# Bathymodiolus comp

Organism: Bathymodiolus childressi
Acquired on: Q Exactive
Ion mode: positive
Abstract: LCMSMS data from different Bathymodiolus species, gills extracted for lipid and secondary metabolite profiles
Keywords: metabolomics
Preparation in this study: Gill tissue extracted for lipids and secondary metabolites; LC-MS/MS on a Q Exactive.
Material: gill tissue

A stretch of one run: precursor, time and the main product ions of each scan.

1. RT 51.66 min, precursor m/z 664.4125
56.050(49)
81.070(50)
90.977(116)
95.086(46)
148.013(47)
231.210(48)
248.236(231)
262.254(118)
314.164(175)
315.166(307)
316.162(1000)
317.165(41)
335.157(46)
346.173(158)
364.183(154)
540.476(54)
558.483(113)
570.387(176)

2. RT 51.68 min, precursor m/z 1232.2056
442.767(83)
519.852(424)
520.851(82)
521.849(398)
522.847(125)
523.846(251)
574.672(124)
600.687(82)
613.771(390)
614.773(309)
615.771(1000)
639.751(283)
640.751(301)
641.750(969)
642.752(123)
657.760(171)
658.763(148)
659.760(484)

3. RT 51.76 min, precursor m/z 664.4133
56.050(69)
148.013(44)
231.211(97)
248.238(219)
262.253(123)
314.165(165)
315.166(244)
316.162(1000)
317.166(58)
328.163(68)
335.158(44)
346.172(141)
363.187(47)
364.182(93)
552.374(46)
558.486(47)
569.390(68)
570.386(186)

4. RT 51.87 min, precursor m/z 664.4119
56.050(89)
81.071(48)
90.977(45)
135.117(43)
148.013(89)
231.211(127)
248.238(244)
249.242(49)
262.254(106)
314.165(152)
315.165(347)
316.162(1000)
328.164(91)
346.173(154)
364.184(118)
552.378(41)
569.390(83)
570.389(248)

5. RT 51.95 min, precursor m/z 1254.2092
442.768(53)
517.854(268)
519.852(438)
521.849(333)
570.674(54)
572.672(131)
598.687(99)
611.772(386)
612.776(234)
613.774(1000)
614.772(122)
637.758(278)
638.753(208)
639.752(943)
640.751(91)
655.761(172)
656.768(127)
657.766(406)

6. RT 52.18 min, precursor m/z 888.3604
86.097(123)
95.086(44)
167.979(226)
185.990(108)
275.923(49)
299.197(85)
411.189(304)
413.206(107)
435.186(74)
451.121(36)
453.121(35)
466.132(87)
476.217(148)
478.230(49)
545.767(45)
730.437(1000)
731.442(458)
732.448(147)

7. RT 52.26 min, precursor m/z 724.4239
59.050(31)
81.070(45)
90.977(31)
93.070(30)
95.086(51)
135.117(30)
179.983(150)
184.073(263)
197.984(43)
309.173(188)
311.188(86)
416.188(43)
429.173(154)
445.168(209)
447.182(1000)
448.186(43)
465.194(41)
545.457(44)

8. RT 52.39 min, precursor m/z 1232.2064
95.086(60)
517.856(116)
519.850(445)
520.853(99)
521.850(467)
522.848(172)
523.848(321)
574.669(171)
613.772(425)
614.774(371)
615.771(1000)
639.751(302)
640.755(364)
641.750(972)
657.767(207)
658.763(160)
659.761(540)
730.437(148)

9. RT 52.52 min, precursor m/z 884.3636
167.980(187)
185.991(86)
253.916(65)
271.927(119)
299.196(65)
411.191(245)
413.207(90)
433.172(58)
435.189(72)
454.233(50)
460.119(70)
462.137(72)
476.214(157)
478.231(52)
585.450(41)
687.401(79)
730.438(1000)
731.441(205)

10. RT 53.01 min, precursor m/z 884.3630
86.097(50)
146.982(57)
167.980(146)
185.990(44)
253.917(47)
271.926(93)
299.196(49)
411.191(243)
413.206(84)
433.174(46)
435.187(52)
451.121(52)
460.120(65)
462.135(67)
476.216(155)
687.394(64)
730.439(1000)
731.442(201)

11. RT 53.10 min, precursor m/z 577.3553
55.055(19)
90.977(28)
146.831(13)
262.016(14)
453.253(25)
497.280(66)
505.330(27)
531.142(17)
577.352(1000)

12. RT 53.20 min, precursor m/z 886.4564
86.097(485)
167.980(217)
181.026(121)
185.990(107)
248.002(176)
273.925(125)
291.992(209)
411.190(312)
413.205(126)
435.188(98)
476.215(187)
498.298(523)
500.312(106)
501.136(124)
502.329(201)
730.438(1000)
731.443(286)
732.446(131)

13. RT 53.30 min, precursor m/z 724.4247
67.055(43)
69.070(36)
81.071(49)
95.086(80)
97.102(40)
179.983(132)
184.073(229)
197.984(94)
291.162(37)
309.173(226)
311.188(48)
311.259(46)
416.185(35)
429.169(158)
445.166(205)
447.182(1000)
448.188(55)
545.457(121)

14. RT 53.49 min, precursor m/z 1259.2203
519.850(105)
520.856(106)
521.851(480)
522.850(155)
523.847(392)
525.844(142)
574.671(109)
576.669(151)
615.771(501)
616.773(402)
617.770(1000)
618.769(103)
641.750(453)
642.752(387)
643.749(976)
659.762(249)
660.765(209)
661.759(494)

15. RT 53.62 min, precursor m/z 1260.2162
519.851(175)
520.853(106)
521.849(457)
522.849(198)
523.848(477)
525.846(189)
576.672(164)
615.771(558)
616.773(368)
617.769(944)
641.750(518)
642.752(408)
643.748(1000)
644.746(115)
659.761(228)
660.761(197)
661.759(527)
730.440(112)

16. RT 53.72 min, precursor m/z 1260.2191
444.764(93)
519.855(163)
521.849(488)
522.853(175)
523.847(377)
525.844(161)
576.669(150)
615.772(564)
616.773(406)
617.769(1000)
618.773(136)
641.750(450)
642.751(389)
643.749(966)
644.743(108)
659.760(214)
660.762(154)
661.757(446)

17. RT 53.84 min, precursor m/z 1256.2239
517.853(208)
518.857(80)
519.851(376)
520.852(98)
521.850(317)
572.675(156)
598.688(78)
611.773(260)
612.776(184)
613.773(1000)
614.777(106)
637.755(253)
638.755(209)
639.751(930)
640.753(118)
655.763(124)
656.769(96)
657.763(445)

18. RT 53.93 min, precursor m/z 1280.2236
517.854(232)
519.851(384)
520.855(104)
521.849(351)
572.675(163)
598.694(90)
611.775(318)
612.778(221)
613.773(1000)
614.776(91)
637.753(274)
638.755(212)
639.751(880)
640.749(99)
655.766(130)
656.765(94)
657.761(416)
730.438(106)

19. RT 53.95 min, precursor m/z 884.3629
95.086(38)
167.980(149)
185.990(82)
253.917(42)
271.927(111)
299.196(65)
411.191(255)
413.205(79)
435.185(72)
451.122(46)
454.235(44)
460.121(66)
462.137(78)
476.216(134)
478.231(56)
687.394(57)
730.438(1000)
731.442(203)

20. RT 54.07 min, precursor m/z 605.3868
86.097(19)
90.977(25)
95.086(14)
135.935(10)
605.388(1000)

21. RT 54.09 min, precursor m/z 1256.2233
442.767(70)
517.854(217)
519.851(379)
520.853(80)
521.849(318)
572.674(142)
598.687(68)
611.774(302)
612.777(184)
613.773(890)
614.778(106)
637.754(249)
638.756(191)
639.752(1000)
640.754(113)
655.768(86)
656.766(105)
657.763(476)

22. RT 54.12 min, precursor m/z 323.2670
59.050(84)
101.060(33)
232.835(128)
250.846(71)
250.887(25)
254.882(47)
256.879(38)
262.214(1000)
263.219(69)
264.230(30)
266.841(26)
269.893(110)
276.826(61)
294.836(696)
295.837(77)
300.869(43)
308.243(50)
323.265(140)

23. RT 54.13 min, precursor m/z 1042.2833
81.070(39)
167.980(90)
271.928(75)
273.925(75)
411.189(258)
412.194(32)
413.204(70)
433.174(37)
454.233(27)
460.118(26)
462.131(87)
464.129(69)
476.215(39)
545.452(35)
585.451(37)
730.439(1000)
731.444(397)
732.448(87)

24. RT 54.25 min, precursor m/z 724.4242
59.050(46)
81.070(48)
90.977(51)
179.983(52)
184.074(158)
197.984(126)
291.163(63)
309.175(265)
309.242(50)
311.260(46)
410.176(55)
416.188(56)
427.154(55)
429.172(137)
445.168(183)
447.182(1000)
465.194(53)
545.457(45)

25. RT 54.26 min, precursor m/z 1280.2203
442.769(103)
517.854(288)
519.852(415)
520.851(90)
521.848(310)
572.672(169)
598.691(89)
611.775(360)
612.778(234)
613.773(1000)
637.755(292)
638.758(264)
639.752(966)
640.750(112)
655.768(165)
656.765(113)
657.763(464)
730.434(73)

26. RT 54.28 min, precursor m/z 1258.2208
444.765(69)
517.857(72)
519.852(427)
520.852(87)
521.850(388)
522.853(110)
523.848(281)
574.670(164)
613.771(421)
614.773(341)
615.771(986)
639.753(372)
640.752(365)
641.750(1000)
642.750(89)
657.763(202)
658.764(179)
659.761(508)

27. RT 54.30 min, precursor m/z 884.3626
90.977(26)
95.086(27)
167.979(153)
185.990(70)
271.927(80)
297.180(26)
299.197(61)
411.190(198)
413.206(84)
435.187(58)
451.122(66)
460.119(64)
462.136(93)
476.214(149)
478.230(71)
687.396(59)
730.439(1000)
731.441(240)

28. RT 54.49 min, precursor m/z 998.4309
81.070(41)
86.097(327)
95.086(38)
146.982(666)
184.073(66)
311.258(111)
463.221(47)
476.314(33)
500.316(59)
571.472(138)
577.298(36)
577.792(54)
578.295(44)
593.454(1000)
594.456(185)
717.445(84)
718.446(21)
730.437(57)

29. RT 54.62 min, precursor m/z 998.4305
69.071(26)
81.071(32)
86.097(323)
93.070(26)
95.086(35)
104.107(34)
146.982(677)
184.073(83)
311.258(108)
463.221(39)
476.314(36)
500.312(50)
571.472(149)
577.296(36)
578.293(43)
593.454(1000)
594.457(166)
717.444(72)

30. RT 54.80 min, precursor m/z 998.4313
71.074(31)
81.070(41)
86.097(341)
95.086(40)
104.107(39)
146.982(604)
184.073(111)
311.259(103)
463.219(54)
476.314(59)
500.316(49)
571.470(132)
572.476(42)
577.296(31)
577.792(32)
593.454(1000)
594.456(180)
717.446(100)

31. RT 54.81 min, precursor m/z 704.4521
59.050(30)
81.070(26)
86.097(72)
90.977(58)
95.086(29)
104.107(33)
109.101(30)
184.073(1000)
315.132(71)
316.214(74)
348.195(196)
360.216(69)
392.186(33)
408.254(312)
409.238(32)
454.260(315)
545.457(26)
704.454(817)

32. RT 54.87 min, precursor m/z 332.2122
66.958(19)
98.985(142)
174.939(19)
180.864(22)
242.864(47)
258.877(34)
259.877(105)
260.875(335)
268.263(56)
269.267(136)
270.270(486)
271.272(46)
285.857(40)
286.854(106)
302.866(26)
303.867(128)
304.865(387)
332.212(1000)

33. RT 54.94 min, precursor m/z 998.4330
81.070(45)
86.097(344)
93.070(35)
95.086(39)
104.107(37)
121.102(38)
146.982(681)
184.073(101)
311.257(104)
463.222(38)
476.313(143)
500.312(50)
571.471(145)
577.796(38)
578.294(51)
593.454(1000)
594.457(178)
717.446(75)

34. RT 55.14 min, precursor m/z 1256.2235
104.107(88)
517.853(224)
518.856(71)
519.851(387)
520.853(94)
521.849(354)
572.672(156)
611.774(288)
612.777(216)
613.773(992)
614.777(93)
637.754(265)
638.756(226)
639.752(1000)
640.752(80)
655.765(124)
656.766(116)
657.763(410)

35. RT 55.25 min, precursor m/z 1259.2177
104.108(128)
146.982(225)
476.314(114)
519.851(217)
521.850(451)
522.852(165)
523.846(411)
525.848(153)
576.668(168)
615.770(481)
616.772(431)
617.768(1000)
641.750(471)
642.751(374)
643.748(883)
659.763(215)
660.762(208)
661.759(488)

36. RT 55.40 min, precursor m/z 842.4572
86.097(643)
104.108(74)
125.000(53)
146.982(183)
163.016(83)
184.074(59)
251.999(95)
293.990(60)
295.989(171)
415.226(48)
417.241(188)
418.245(54)
476.316(1000)
477.319(344)
478.323(66)
547.473(55)
569.458(48)
593.455(78)

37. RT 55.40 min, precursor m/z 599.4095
57.034(104)
57.071(32)
59.050(1000)
69.071(50)
81.071(111)
83.086(42)
86.097(104)
89.061(44)
90.977(54)
95.087(57)
101.061(257)
104.108(46)
107.086(34)
115.076(38)
117.092(206)
184.074(31)
312.168(35)
476.314(51)

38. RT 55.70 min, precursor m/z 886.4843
86.097(72)
95.086(14)
104.107(28)
121.101(14)
146.982(42)
167.979(17)
290.245(84)
351.297(49)
411.191(34)
413.204(13)
476.313(40)
558.485(1000)
559.489(365)
560.489(82)
569.452(13)
730.438(134)
731.438(40)
732.446(35)

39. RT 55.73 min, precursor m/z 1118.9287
86.097(41)
104.107(22)
146.982(29)
184.073(82)
476.314(39)
558.485(1000)
559.488(130)
583.434(185)
584.438(23)

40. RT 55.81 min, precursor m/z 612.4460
59.050(73)
76.076(44)
81.070(17)
91.058(20)
262.253(22)
264.268(1000)
265.272(96)
336.201(42)
338.237(42)
350.216(110)
354.214(17)
368.229(52)
376.232(154)
380.228(176)
393.248(57)
394.243(982)
395.245(108)
470.471(59)

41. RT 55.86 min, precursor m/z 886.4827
86.097(18)
104.108(11)
262.253(29)
290.245(116)
351.297(68)
558.486(1000)
559.489(399)
560.494(76)
730.447(37)

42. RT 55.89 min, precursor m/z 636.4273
67.055(21)
81.070(23)
83.086(21)
95.086(20)
250.253(67)
256.263(19)
262.253(1000)
263.256(148)
280.263(136)
281.267(23)
328.193(91)
354.209(495)
355.212(46)
372.220(32)
560.411(94)
561.413(24)
572.406(21)
590.424(22)

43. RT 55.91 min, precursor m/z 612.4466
59.050(36)
76.076(34)
89.060(34)
264.268(1000)
265.271(115)
336.201(17)
338.237(34)
350.217(129)
354.211(29)
368.228(52)
376.233(134)
380.228(163)
393.247(65)
394.243(895)
395.246(109)
470.474(35)
540.911(19)
568.417(20)

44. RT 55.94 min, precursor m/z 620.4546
57.070(14)
262.252(25)
313.205(12)
320.224(128)
331.214(13)
338.236(1000)
339.240(80)
356.247(611)
357.251(52)
366.231(28)
374.259(12)
526.430(72)
550.399(11)
556.443(17)
572.435(12)

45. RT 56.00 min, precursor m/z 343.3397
57.071(66)
69.071(101)
73.048(93)
75.027(138)
77.043(187)
79.022(66)
83.086(71)
84.961(306)
91.058(351)
93.037(430)
97.102(67)
102.971(75)
105.074(145)
119.090(58)
274.873(71)
282.244(1000)
282.279(104)
283.247(70)

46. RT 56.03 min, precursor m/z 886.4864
262.253(40)
290.247(110)
351.299(76)
558.488(1000)
559.492(381)
560.496(69)
730.443(13)

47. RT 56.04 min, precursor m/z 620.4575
59.050(14)
66.928(14)
66.932(11)
262.254(26)
313.205(16)
320.225(110)
331.218(14)
338.238(1000)
339.242(79)
356.248(640)
357.252(52)
366.231(25)
374.259(17)
526.431(81)
527.433(11)
544.443(13)
556.445(20)
572.440(16)

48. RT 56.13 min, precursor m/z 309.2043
57.035(40)
57.071(12)
59.050(624)
69.071(10)
83.086(9)
107.050(8)
111.042(47)
111.117(30)
117.092(106)
181.086(30)
221.152(70)
232.837(9)
260.876(8)
263.721(7)
276.823(7)
294.836(66)
304.865(7)
309.204(1000)

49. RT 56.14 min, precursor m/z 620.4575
59.050(20)
67.057(16)
81.070(13)
184.074(14)
262.254(40)
320.226(114)
338.238(1000)
339.241(80)
356.248(634)
357.252(51)
366.233(28)
374.260(19)
526.432(68)
556.441(25)

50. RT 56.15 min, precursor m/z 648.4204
56.050(285)
231.212(319)
248.238(492)
249.242(102)
262.254(872)
263.257(179)
280.264(104)
314.167(163)
315.167(294)
316.163(1000)
346.173(209)
366.200(154)
486.469(109)
553.398(178)
554.394(609)
566.397(114)
572.405(139)
584.404(146)

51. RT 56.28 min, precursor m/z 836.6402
81.071(16)
86.097(97)
95.087(14)
104.108(58)
146.982(16)
184.074(53)
250.255(16)
262.254(189)
263.257(36)
280.265(31)
281.964(26)
293.991(25)
301.142(101)
314.164(14)
450.336(32)
462.335(50)
558.488(1000)
559.491(139)

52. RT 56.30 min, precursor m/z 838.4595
83.086(57)
86.097(523)
104.108(116)
146.982(66)
184.074(106)
248.004(141)
262.254(57)
291.993(257)
310.004(65)
417.240(170)
462.337(104)
476.315(1000)
477.319(107)
479.154(58)
540.242(60)
558.487(216)
559.491(468)
560.495(98)

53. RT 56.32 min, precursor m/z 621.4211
59.050(21)
66.904(27)
66.908(7)
81.071(8)
83.086(7)
90.977(7)
95.086(9)
104.108(7)
262.254(60)
263.256(8)
320.226(45)
338.238(430)
339.240(118)
356.248(242)
357.251(60)
526.432(27)
541.307(9)
621.420(1000)

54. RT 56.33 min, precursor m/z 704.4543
59.050(87)
69.071(31)
83.087(31)
86.097(112)
89.060(36)
90.978(91)
95.087(29)
104.108(45)
184.074(1000)
185.077(50)
316.212(45)
348.199(165)
360.216(49)
408.256(443)
409.242(33)
437.231(27)
454.261(346)
704.454(908)

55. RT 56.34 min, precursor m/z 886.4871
86.097(29)
90.977(12)
104.108(29)
146.983(22)
290.246(73)
350.989(15)
351.299(36)
411.191(30)
558.487(1000)
559.491(417)
560.494(66)
730.443(104)
731.446(15)
732.443(14)

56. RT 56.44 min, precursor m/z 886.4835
83.086(12)
86.097(59)
95.086(15)
104.107(29)
146.982(38)
167.980(36)
184.073(15)
273.925(16)
290.245(68)
351.299(36)
411.192(15)
464.135(12)
476.215(16)
558.485(1000)
559.488(361)
560.491(71)
730.437(128)
731.435(40)

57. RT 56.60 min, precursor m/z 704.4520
59.050(47)
81.070(33)
83.086(30)
86.097(77)
90.977(128)
95.086(46)
104.107(44)
184.073(1000)
185.077(145)
315.130(83)
316.211(91)
348.197(198)
360.214(101)
392.189(32)
408.253(392)
409.243(49)
454.260(363)
704.452(922)

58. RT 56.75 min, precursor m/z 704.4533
59.050(45)
67.055(36)
86.097(112)
89.060(32)
90.977(98)
104.108(35)
109.102(28)
184.073(966)
185.077(115)
316.212(88)
334.222(31)
348.199(161)
360.215(91)
392.186(33)
408.255(378)
409.238(53)
454.259(372)
704.453(1000)

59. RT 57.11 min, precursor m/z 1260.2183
515.858(111)
519.852(158)
521.850(496)
522.850(165)
523.848(374)
525.847(146)
576.670(169)
607.781(121)
615.770(501)
616.772(396)
617.769(865)
633.760(189)
641.750(466)
642.751(422)
643.748(1000)
659.760(208)
660.762(166)
661.759(446)

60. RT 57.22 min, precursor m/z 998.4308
71.073(35)
81.070(35)
86.097(359)
95.086(49)
104.107(30)
146.982(607)
184.073(57)
313.273(92)
461.205(55)
474.298(30)
476.313(31)
478.329(36)
498.296(50)
571.472(98)
593.453(1000)
594.456(203)
717.443(94)
776.514(34)

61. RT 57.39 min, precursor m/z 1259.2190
519.851(166)
521.849(515)
522.850(163)
523.848(401)
524.848(115)
525.845(160)
576.669(138)
607.778(132)
615.770(503)
616.772(390)
617.769(953)
633.757(171)
641.750(483)
642.750(430)
643.748(1000)
659.761(186)
660.760(187)
661.759(478)

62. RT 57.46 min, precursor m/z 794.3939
67.055(17)
81.070(25)
86.097(149)
95.086(32)
104.107(26)
125.000(35)
184.073(1000)
185.077(142)
186.078(23)
315.130(72)
451.122(119)
469.133(47)
471.150(22)
474.297(29)
476.312(23)
478.328(21)
498.300(25)
545.458(19)

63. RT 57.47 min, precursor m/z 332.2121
98.985(138)
174.940(27)
180.863(25)
242.864(49)
258.877(44)
259.877(119)
260.875(366)
268.263(55)
269.267(141)
270.270(481)
271.273(47)
285.857(46)
286.854(125)
302.866(28)
303.867(143)
304.864(414)
332.212(1000)

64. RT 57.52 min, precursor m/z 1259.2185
515.858(105)
519.852(149)
521.849(493)
522.850(156)
523.848(399)
525.845(141)
576.669(161)
607.779(146)
615.770(517)
616.771(392)
617.769(950)
633.761(187)
641.750(464)
642.750(386)
643.748(1000)
659.761(202)
660.762(204)
661.759(424)

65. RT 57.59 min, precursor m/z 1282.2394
104.107(77)
517.854(207)
519.852(401)
520.852(105)
521.850(312)
572.674(142)
598.692(74)
611.774(281)
612.777(219)
613.773(916)
614.779(99)
637.754(293)
638.754(203)
639.752(1000)
640.754(92)
655.764(128)
656.764(90)
657.762(439)

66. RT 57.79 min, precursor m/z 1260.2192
519.852(154)
521.849(427)
522.849(169)
523.848(412)
524.849(123)
525.846(159)
576.670(138)
607.783(129)
615.770(518)
616.772(406)
617.769(945)
633.760(184)
641.749(477)
642.750(407)
643.748(1000)
659.760(224)
660.764(161)
661.758(481)

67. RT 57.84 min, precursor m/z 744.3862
67.055(32)
73.011(31)
81.070(37)
86.097(117)
90.977(28)
95.086(38)
104.107(37)
121.102(27)
146.982(56)
170.945(32)
184.073(1000)
185.077(165)
315.130(45)
317.145(266)
335.155(138)
356.156(112)
389.148(110)
407.159(91)

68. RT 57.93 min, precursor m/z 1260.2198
444.763(108)
519.849(198)
521.850(470)
522.850(155)
523.848(403)
525.847(173)
576.669(175)
607.781(157)
615.770(515)
616.772(421)
617.769(1000)
633.760(184)
641.751(528)
642.751(471)
643.748(979)
659.761(234)
660.762(212)
661.759(494)

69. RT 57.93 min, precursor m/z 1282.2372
442.769(88)
517.854(246)
519.852(455)
520.853(122)
521.849(373)
572.674(154)
598.689(90)
611.774(303)
612.777(230)
613.773(939)
614.772(118)
637.754(324)
638.756(240)
639.752(1000)
640.753(135)
655.762(143)
656.767(109)
657.763(439)

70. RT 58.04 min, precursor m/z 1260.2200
519.849(152)
521.849(478)
522.851(151)
523.848(420)
524.847(138)
525.845(152)
576.669(161)
607.781(122)
615.769(523)
616.772(410)
617.768(956)
633.758(180)
641.750(473)
642.750(405)
643.748(1000)
659.760(193)
660.763(172)
661.758(450)

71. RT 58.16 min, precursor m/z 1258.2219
519.852(393)
520.852(108)
521.849(376)
522.850(127)
523.847(239)
574.672(160)
600.687(80)
613.772(383)
614.773(332)
615.771(987)
616.774(81)
639.752(355)
640.753(323)
641.749(1000)
642.748(115)
657.762(177)
658.764(169)
659.760(476)

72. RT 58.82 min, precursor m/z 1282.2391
442.768(82)
517.854(224)
519.852(385)
520.853(103)
521.849(342)
572.673(134)
598.690(86)
611.775(300)
612.777(218)
613.773(914)
614.777(88)
637.754(304)
638.755(233)
639.752(1000)
640.752(107)
655.763(133)
656.765(110)
657.763(473)

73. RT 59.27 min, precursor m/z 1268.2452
104.107(125)
517.855(192)
519.852(466)
521.850(407)
523.848(312)
574.668(171)
611.775(163)
613.772(384)
614.773(288)
615.770(909)
637.755(178)
639.752(374)
640.752(358)
641.749(1000)
642.751(125)
657.764(197)
658.764(143)
659.759(542)

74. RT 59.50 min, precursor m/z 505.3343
69.071(13)
71.074(16)
81.070(14)
83.086(14)
86.097(404)
87.100(35)
95.086(17)
125.000(64)
163.015(93)
181.026(34)
184.073(29)
338.801(25)
340.799(27)
342.796(20)
364.780(15)
445.271(105)
446.275(48)
505.337(1000)
